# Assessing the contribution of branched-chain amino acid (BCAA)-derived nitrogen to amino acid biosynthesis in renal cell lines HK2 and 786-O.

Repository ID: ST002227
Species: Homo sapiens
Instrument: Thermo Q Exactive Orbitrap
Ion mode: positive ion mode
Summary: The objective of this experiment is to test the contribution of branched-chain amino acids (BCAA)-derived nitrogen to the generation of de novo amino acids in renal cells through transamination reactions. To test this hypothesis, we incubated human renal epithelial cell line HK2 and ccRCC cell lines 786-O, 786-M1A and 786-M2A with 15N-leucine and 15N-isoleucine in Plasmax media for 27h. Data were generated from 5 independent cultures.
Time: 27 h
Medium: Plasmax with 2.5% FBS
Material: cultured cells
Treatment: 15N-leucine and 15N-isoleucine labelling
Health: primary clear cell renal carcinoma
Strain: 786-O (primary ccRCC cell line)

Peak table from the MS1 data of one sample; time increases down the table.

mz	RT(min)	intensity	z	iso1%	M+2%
111.117	13.57	1.6e6	-	-	-
712.930	13.57	2.6e5	-	-	-
226.177	13.57	2.5e5	-	-	-
153.650	13.59	6.4e5	-	-	-
195.122	13.59	3.6e5	-	-	-
712.075	13.62	4.0e5	-	-	-
114.091	13.64	2.5e6	-	-	-
204.199	13.64	1.9e6	-	-	-
192.123	13.64	3.1e5	-	-	-
231.667	13.66	4.0e5	-	-	-
184.144	13.68	1.4e6	1	9	-
261.120	13.68	8.1e5	-	-	-
142.948	13.68	5.4e5	-	-	-
617.946	13.68	2.6e5	-	-	-
187.144	13.70	1.2e6	1	11	-
186.160	13.70	9.2e5	-	-	-
98.984	13.70	8.9e5	-	-	-
86.096	13.70	8.6e5	-	-	-
710.218	13.70	3.7e5	-	-	-
316.186	13.72	2.4e5	-	-	-
710.074	13.74	4.2e5	-	-	-
712.791	13.74	3.3e5	-	-	-
277.139	13.76	3.7e5	-	-	-
138.068	13.78	1.6e6	-	-	-
132.076	13.78	9.2e5	-	-	-
715.638	13.78	3.0e5	-	-	-
114.091	13.80	3.1e6	-	-	-
170.128	13.80	5.1e5	-	-	-
156.076	13.80	3.9e5	-	-	-
202.166	13.80	3.6e5	-	-	-
137.075	13.82	2.6e6	-	-	-
144.125	13.82	1.7e6	-	-	-
83.060	13.82	1.5e6	-	-	-
137.113	13.82	7.0e5	-	-	-
262.906	13.82	4.6e5	-	-	-
115.597	13.82	3.4e5	-	-	-
707.363	13.82	3.3e5	-	-	-
253.179	13.82	3.3e5	-	-	-
288.246	13.82	2.8e5	-	-	-
129.121	13.82	2.5e5	-	-	-
